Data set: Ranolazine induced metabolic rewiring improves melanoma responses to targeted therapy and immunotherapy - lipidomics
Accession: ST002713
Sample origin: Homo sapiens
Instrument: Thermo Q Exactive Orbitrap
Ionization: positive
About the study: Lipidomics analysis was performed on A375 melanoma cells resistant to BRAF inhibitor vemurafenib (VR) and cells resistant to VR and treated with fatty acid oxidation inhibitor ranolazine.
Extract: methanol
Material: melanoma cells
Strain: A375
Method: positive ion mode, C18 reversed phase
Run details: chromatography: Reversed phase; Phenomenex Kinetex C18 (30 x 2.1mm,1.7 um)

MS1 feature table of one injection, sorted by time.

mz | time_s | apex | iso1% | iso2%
229.180 | 67 | 1.4e4 | - | -
440.359 | 68 | 1.0e5 | - | -
274.274 | 68 | 2.2e4 | - | -
341.269 | 68 | 1.9e4 | - | -
396.333 | 70 | 8.1e4 | - | -
280.264 | 70 | 6.0e4 | - | -
158.013 | 70 | 4.0e4 | - | -
298.275 | 70 | 3.7e4 | - | -
398.326 | 70 | 3.1e4 | - | -
315.192 | 70 | 1.8e4 | - | -
505.313 | 70 | 1.6e4 | - | -
184.082 | 71 | 2.1e5 | - | -
335.280 | 71 | 4.8e4 | - | -
211.097 | 71 | 2.2e4 | - | -
173.082 | 71 | 2.0e4 | - | -
202.180 | 71 | 1.9e4 | - | -
200.997 | 71 | 1.8e4 | - | -
154.142 | 71 | 1.5e4 | - | -
524.299 | 72 | 8.1e4 | - | -
345.185 | 72 | 8.0e4 | 38 | -
380.256 | 72 | 3.7e4 | - | -
390.213 | 72 | 1.8e4 | - | -
236.165 | 72 | 1.8e4 | - | -
381.190 | 72 | 1.6e4 | - | -
170.095 | 72 | 1.4e4 | - | -
297.205 | 73 | 6.9e4 | - | -
257.211 | 73 | 6.6e4 | - | -
159.033 | 73 | 4.3e4 | - | -
452.313 | 73 | 3.8e4 | - | -
494.325 | 75 | 1.1e5 | 33 | -
244.140 | 75 | 5.3e4 | - | -
268.264 | 75 | 3.9e4 | - | -
399.250 | 75 | 3.9e4 | - | -
202.093 | 75 | 2.2e4 | - | -
467.263 | 75 | 2.1e4 | - | -
200.128 | 75 | 1.8e4 | - | -
152.048 | 76 | 3.3e4 | - | -
460.292 | 76 | 2.0e4 | - | -
164.107 | 76 | 1.8e4 | - | -
205.195 | 76 | 1.7e4 | - | -
327.253 | 77 | 1.3e5 | - | -
188.128 | 77 | 2.2e4 | - | -
225.222 | 77 | 2.2e4 | - | -
381.228 | 77 | 1.8e4 | - | -
200.060 | 79 | 1.8e5 | - | -
390.268 | 79 | 8.7e4 | - | -
678.480 | 79 | 3.6e4 | - | -
260.117 | 79 | 3.2e4 | - | -
371.327 | 79 | 2.3e4 | - | -
353.233 | 79 | 2.1e4 | - | -
211.144 | 79 | 1.9e4 | - | -
158.049 | 79 | 1.9e4 | - | -
193.159 | 79 | 1.8e4 | - | -
139.988 | 79 | 1.8e4 | - | -
180.139 | 79 | 1.8e4 | - | -
152.071 | 79 | 1.7e4 | - | -
127.076 | 79 | 1.7e4 | - | -
383.243 | 79 | 1.6e4 | - | -
342.228 | 79 | 1.6e4 | - | -
526.294 | 80 | 1.5e5 | - | -
634.453 | 80 | 4.1e4 | - | -
625.238 | 80 | 2.5e4 | - | -
479.320 | 80 | 2.3e4 | - | -
307.191 | 80 | 2.2e4 | - | -
228.196 | 80 | 1.9e4 | - | -
192.074 | 80 | 1.6e4 | - | -
502.294 | 81 | 2.3e5 | 37 | -
313.144 | 81 | 1.3e5 | 19 | -
332.332 | 81 | 1.3e5 | 24 | -
267.172 | 81 | 4.1e4 | - | -
297.083 | 81 | 4.0e4 | - | -
590.427 | 81 | 3.3e4 | - | -
190.050 | 81 | 2.1e4 | - | -
315.192 | 81 | 2.0e4 | - | -
157.123 | 81 | 2.0e4 | - | -
215.165 | 81 | 1.9e4 | - | -
466.330 | 83 | 2.0e5 | - | -
339.290 | 83 | 1.5e5 | 23 | -
230.248 | 83 | 1.1e5 | 15 | -
318.301 | 83 | 1.1e5 | - | -
235.206 | 83 | 4.2e4 | - | -
298.347 | 83 | 4.1e4 | - | -
546.401 | 83 | 3.0e4 | - | -
311.222 | 83 | 2.7e4 | - | -
217.195 | 83 | 2.2e4 | - | -
332.171 | 83 | 1.9e4 | - | -
281.212 | 83 | 1.7e4 | - | -
462.290 | 83 | 1.7e4 | - | -
472.327 | 83 | 1.6e4 | - | -
150.092 | 83 | 1.6e4 | - | -
395.277 | 84 | 2.8e5 | 23 | -
390.322 | 84 | 2.8e5 | 19 | -
431.349 | 84 | 2.2e5 | 25 | -
357.301 | 84 | 2.0e5 | 28 | -
265.253 | 84 | 8.7e4 | - | -
397.294 | 84 | 5.0e4 | - | -
411.251 | 84 | 4.0e4 | - | -
253.253 | 84 | 3.2e4 | - | -
251.186 | 84 | 2.7e4 | - | -
375.312 | 84 | 2.6e4 | - | -
247.242 | 84 | 2.6e4 | - | -
234.134 | 84 | 2.1e4 | - | -
420.296 | 84 | 2.1e4 | - | -
153.055 | 84 | 1.6e4 | - | -
400.342 | 85 | 2.4e5 | 27 | -
167.071 | 85 | 1.9e4 | - | -
335.222 | 85 | 1.7e4 | - | -
300.262 | 85 | 1.6e4 | - | -
528.309 | 86 | 1.3e5 | - | -
403.233 | 86 | 3.8e4 | - | -
644.495 | 86 | 2.2e4 | - | -
599.316 | 88 | 1.4e5 | 31 | -
322.272 | 88 | 6.5e4 | - | -
600.468 | 88 | 3.6e4 | - | -
252.160 | 88 | 1.9e4 | - | -
512.416 | 89 | 5.6e4 | - | -
556.442 | 89 | 4.5e4 | - | -
321.279 | 89 | 2.3e4 | - | -
229.108 | 89 | 1.7e4 | - | -
315.175 | 90 | 2.0e5 | 25 | -
526.315 | 90 | 2.0e5 | 26 | -
408.324 | 90 | 1.1e5 | - | -
601.336 | 90 | 9.4e4 | - | -
426.358 | 90 | 9.2e4 | - | -
241.180 | 90 | 2.9e4 | - | -
342.309 | 90 | 2.7e4 | - | -
245.227 | 90 | 2.5e4 | - | -
133.101 | 90 | 1.9e4 | - | -
173.133 | 90 | 1.9e4 | - | -
401.229 | 90 | 1.8e4 | - | -
302.306 | 92 | 2.3e5 | - | -
263.237 | 92 | 6.5e4 | - | -
468.390 | 92 | 6.1e4 | - | -
145.097 | 92 | 2.7e4 | - | -
383.206 | 92 | 1.9e4 | - | -
313.238 | 93 | 1.2e5 | - | -
397.332 | 93 | 2.9e4 | - | -
226.144 | 93 | 2.4e4 | - | -
152.071 | 93 | 1.9e4 | - | -
326.379 | 94 | 7.1e4 | 28 | -
424.364 | 94 | 5.8e4 | - | -
258.280 | 94 | 4.0e4 | - | -
151.076 | 94 | 2.5e4 | - | -
285.206 | 96 | 2.7e5 | - | -
299.222 | 96 | 1.8e5 | - | -
677.380 | 96 | 1.2e5 | - | -
281.248 | 96 | 7.9e4 | - | -
614.484 | 96 | 4.6e4 | - | -
313.201 | 96 | 4.0e4 | - | -
327.217 | 96 | 3.2e4 | - | -
288.181 | 96 | 2.9e4 | - | -
344.244 | 96 | 2.9e4 | - | -
211.170 | 96 | 2.8e4 | - | -
147.117 | 96 | 2.4e4 | - | -
380.337 | 96 | 2.4e4 | - | -
163.148 | 96 | 2.3e4 | - | -
153.128 | 96 | 2.3e4 | - | -
271.191 | 97 | 2.2e5 | - | -
341.209 | 97 | 1.2e5 | - | -
320.280 | 97 | 1.2e5 | - | -
445.195 | 97 | 1.0e5 | - | -
211.206 | 97 | 6.3e4 | - | -
287.186 | 97 | 5.9e4 | - | -
402.359 | 97 | 5.2e4 | - | -
463.338 | 97 | 5.0e4 | - | -
271.227 | 97 | 4.4e4 | - | -
347.217 | 97 | 4.0e4 | - | -
507.292 | 97 | 3.0e4 | - | -
559.361 | 97 | 2.9e4 | - | -
551.354 | 97 | 2.8e4 | - | -
589.371 | 97 | 2.7e4 | - | -
535.359 | 97 | 2.6e4 | - | -
208.134 | 97 | 2.6e4 | - | -
658.511 | 97 | 2.6e4 | - | -
283.227 | 97 | 2.4e4 | - | -
605.366 | 97 | 2.4e4 | - | -
184.134 | 97 | 2.3e4 | - | -
254.175 | 97 | 2.2e4 | - | -
240.233 | 97 | 2.2e4 | - | -
169.134 | 97 | 2.2e4 | - | -
357.191 | 97 | 2.1e4 | - | -
499.303 | 97 | 2.1e4 | - | -
257.175 | 98 | 1.8e5 | - | -
427.268 | 98 | 1.8e5 | 25 | 25
219.091 | 98 | 6.1e4 | - | -
443.241 | 98 | 5.3e4 | - | -
371.280 | 98 | 3.2e4 | - | -
239.201 | 98 | 3.0e4 | - | -
432.296 | 98 | 3.0e4 | - | -
132.143 | 98 | 2.6e4 | - | -
167.143 | 98 | 2.4e4 | - | -
136.112 | 98 | 2.3e4 | - | -
311.148 | 98 | 2.3e4 | - | -
407.277 | 98 | 2.2e4 | - | -
462.290 | 98 | 2.2e4 | - | -
444.296 | 98 | 2.2e4 | - | -
363.311 | 98 | 2.1e4 | - | -
243.159 | 99 | 1.2e5 | - | -
510.357 | 99 | 9.6e4 | - | -
482.406 | 99 | 8.8e4 | - | -
526.432 | 99 | 7.4e4 | 35 | -
570.457 | 99 | 6.2e4 | - | -
446.312 | 99 | 2.7e4 | - | -
362.254 | 99 | 2.4e4 | - | -
312.298 | 99 | 2.3e4 | - | -
193.159 | 99 | 2.1e4 | - | -
412.390 | 101 | 1.2e5 | - | -
229.144 | 101 | 1.0e5 | - | -
383.316 | 101 | 8.9e4 | - | -
360.363 | 101 | 8.8e4 | - | -
245.139 | 101 | 3.9e4 | - | -
215.165 | 101 | 2.7e4 | - | -
488.323 | 101 | 2.5e4 | - | -
506.362 | 102 | 5.6e4 | - | -
463.131 | 102 | 4.7e4 | - | -
297.083 | 102 | 3.9e4 | - | -
226.144 | 102 | 2.6e4 | - | -
205.123 | 102 | 2.5e4 | - | -
316.212 | 102 | 2.2e4 | - | -
410.375 | 103 | 6.3e4 | - | -
352.321 | 103 | 6.0e4 | - | -
251.047 | 103 | 5.7e4 | - | -
250.087 | 103 | 3.7e4 | - | -
283.191 | 103 | 2.7e4 | - | -
187.097 | 103 | 2.5e4 | - | -
377.327 | 103 | 2.1e4 | - | -
464.315 | 105 | 1.3e5 | - | -
211.144 | 105 | 2.2e4 | - | -
152.071 | 105 | 2.0e4 | - | -
485.290 | 106 | 9.9e4 | - | -
544.348 | 106 | 9.2e4 | - | -
379.285 | 106 | 4.2e4 | - | -
650.440 | 106 | 3.3e4 | - | -
628.501 | 106 | 2.6e4 | - | -
135.117 | 106 | 2.3e4 | - | -
699.256 | 106 | 1.9e4 | - | -
299.259 | 107 | 1.4e5 | - | -
339.251 | 107 | 1.3e5 | - | -
584.473 | 107 | 4.5e4 | - | -
394.354 | 107 | 3.7e4 | - | -
461.359 | 107 | 3.0e4 | - | -
132.134 | 107 | 2.9e4 | - | -
221.154 | 107 | 2.8e4 | - | -
404.265 | 107 | 2.6e4 | - | -
246.170 | 107 | 2.1e4 | - | -
390.213 | 107 | 2.1e4 | - | -
203.113 | 109 | 8.5e4 | - | -
540.447 | 109 | 6.2e4 | - | -
222.149 | 109 | 2.8e4 | - | -
308.186 | 109 | 2.3e4 | - | -
297.279 | 109 | 2.2e4 | - | -
219.211 | 109 | 2.1e4 | - | -
440.385 | 109 | 2.1e4 | - | -
387.311 | 110 | 2.6e5 | - | -
496.421 | 110 | 7.0e4 | - | -
312.363 | 110 | 6.0e4 | - | -
452.313 | 110 | 4.3e4 | - | -
152.107 | 110 | 2.9e4 | - | -
234.149 | 110 | 2.4e4 | - | -
173.118 | 111 | 2.6e4 | - | -
158.154 | 111 | 2.5e4 | - | -
452.395 | 112 | 6.8e4 | - | -
361.233 | 114 | 4.2e4 | - | -
298.274 | 115 | 2.9e5 | - | -
256.264 | 115 | 2.7e5 | 21 | -
746.526 | 115 | 2.6e5 | - | -
781.507 | 115 | 2.4e5 | - | -
277.176 | 115 | 1.6e5 | - | -
457.241 | 115 | 1.4e5 | - | -
412.390 | 115 | 1.4e5 | - | -
311.295 | 115 | 1.4e5 | - | -
475.302 | 115 | 1.3e5 | 37 | -
354.336 | 115 | 1.2e5 | - | -
376.319 | 115 | 1.1e5 | - | -
505.312 | 115 | 1.1e5 | - | -
403.194 | 115 | 1.1e5 | - | -
137.133 | 115 | 1.1e5 | - | -
359.205 | 115 | 1.1e5 | - | -
397.184 | 115 | 1.0e5 | - | -
475.266 | 115 | 8.9e4 | - | -
443.226 | 115 | 8.6e4 | - | -
533.309 | 115 | 8.4e4 | - | -
551.355 | 115 | 7.5e4 | - | -
497.432 | 115 | 7.4e4 | - | -
495.329 | 115 | 7.3e4 | - | -
269.211 | 115 | 7.2e4 | - | -
395.205 | 115 | 7.2e4 | - | -
243.123 | 115 | 7.2e4 | - | -
357.190 | 115 | 7.1e4 | - | -
383.205 | 115 | 6.6e4 | - | -
367.211 | 115 | 6.6e4 | - | -
383.168 | 115 | 6.1e4 | - | -
237.222 | 115 | 6.0e4 | - | -
351.216 | 115 | 6.0e4 | - | -
455.297 | 115 | 5.6e4 | - | -
603.349 | 115 | 5.4e4 | - | -
441.225 | 115 | 5.3e4 | - | -
481.277 | 115 | 5.0e4 | - | -
267.232 | 115 | 4.9e4 | - | -
439.378 | 115 | 4.7e4 | - | -
337.274 | 115 | 4.6e4 | - | -
429.252 | 116 | 2.7e5 | 34 | -
125.599 | 116 | 2.7e5 | - | -
389.338 | 116 | 2.4e5 | - | -
264.273 | 116 | 2.4e5 | - | -
759.530 | 116 | 2.2e5 | - | -
685.577 | 116 | 2.1e5 | - | -
427.304 | 116 | 1.9e5 | - | -
743.552 | 116 | 1.7e5 | - | -
491.297 | 116 | 1.7e5 | 27 | -
473.286 | 116 | 1.2e5 | - | -
430.389 | 116 | 1.2e5 | - | -
151.148 | 116 | 9.7e4 | - | -
437.287 | 116 | 9.4e4 | - | -
288.254 | 116 | 9.4e4 | - | -
709.539 | 116 | 9.1e4 | - | -
706.507 | 116 | 9.1e4 | - | -
489.317 | 116 | 8.9e4 | - | -
553.333 | 116 | 8.9e4 | - | -
449.250 | 116 | 8.4e4 | - | -
387.199 | 116 | 7.9e4 | - | -
467.262 | 116 | 7.6e4 | - | -
439.232 | 116 | 7.4e4 | - | -
421.368 | 116 | 7.4e4 | - | -
358.222 | 116 | 7.2e4 | - | -
367.173 | 116 | 6.6e4 | - | -
295.227 | 116 | 6.5e4 | - | -
451.230 | 116 | 6.5e4 | - | -
517.349 | 116 | 6.2e4 | - | -
505.276 | 116 | 6.2e4 | - | -
469.277 | 116 | 6.0e4 | - | -
351.327 | 116 | 6.0e4 | - | -
377.196 | 116 | 5.5e4 | - | -
573.339 | 116 | 5.5e4 | - | -
545.345 | 116 | 5.5e4 | - | -
527.317 | 116 | 5.4e4 | - | -
379.321 | 116 | 5.4e4 | - | -
624.237 | 116 | 5.3e4 | - | -
441.210 | 116 | 5.3e4 | - | -
577.371 | 116 | 5.1e4 | - | -
547.358 | 116 | 4.9e4 | - | -
161.096 | 116 | 4.7e4 | - | -
409.257 | 116 | 4.6e4 | - | -
401.229 | 116 | 4.4e4 | - | -
554.176 | 117 | 1.9e5 | - | -
745.612 | 117 | 1.6e5 | 55 | -
507.292 | 117 | 8.7e4 | - | -
455.261 | 117 | 8.0e4 | - | -
407.239 | 117 | 7.8e4 | - | -
297.243 | 117 | 7.7e4 | - | -
385.184 | 117 | 7.5e4 | - | -
323.185 | 117 | 7.0e4 | - | -
393.223 | 117 | 6.0e4 | - | -
511.448 | 117 | 5.9e4 | - | -
437.251 | 117 | 5.9e4 | - | -
445.233 | 117 | 5.9e4 | - | -
253.216 | 117 | 5.7e4 | - | -
483.272 | 117 | 5.7e4 | - | -
228.160 | 117 | 5.6e4 | - | -
535.360 | 117 | 5.5e4 | - | -
405.335 | 117 | 5.3e4 | - | -
371.168 | 117 | 5.0e4 | - | -
405.223 | 117 | 4.8e4 | - | -
213.160 | 117 | 4.6e4 | - | -
515.298 | 117 | 3.8e4 | - | -
213.185 | 117 | 3.7e4 | - | -
371.101 | 119 | 1.9e5 | - | -
357.152 | 119 | 5.6e4 | - | -
299.186 | 119 | 4.8e4 | - | -
541.455 | 119 | 4.2e4 | - | -
439.266 | 120 | 1.6e5 | - | -
473.226 | 120 | 1.5e5 | - | -
341.158 | 120 | 9.5e4 | - | -
411.225 | 120 | 6.7e4 | - | -
351.178 | 120 | 4.9e4 | - | -
381.167 | 120 | 4.8e4 | - | -
309.279 | 120 | 4.5e4 | - | -
507.329 | 120 | 4.2e4 | - | -
438.244 | 121 | 1.6e5 | 24 | -
451.265 | 121 | 1.3e5 | - | -
279.232 | 121 | 8.0e4 | - | -
195.123 | 121 | 8.0e4 | - | -
345.152 | 121 | 6.0e4 | - | -
401.265 | 121 | 5.0e4 | - | -
205.123 | 121 | 4.8e4 | - | -
465.319 | 121 | 4.7e4 | - | -
271.115 | 121 | 4.6e4 | - | -
513.427 | 121 | 4.4e4 | - | -
163.148 | 121 | 4.4e4 | - | -
142.948 | 121 | 4.2e4 | - | -
497.307 | 123 | 1.2e5 | - | -
209.154 | 123 | 9.9e4 | - | -
375.249 | 123 | 9.9e4 | - | -
295.115 | 123 | 8.6e4 | - | -
247.242 | 123 | 8.5e4 | - | -
339.142 | 123 | 8.3e4 | - | -
391.244 | 123 | 8.1e4 | - | -
213.112 | 123 | 7.3e4 | - | -
369.189 | 123 | 7.1e4 | - | -
297.131 | 123 | 7.1e4 | - | -
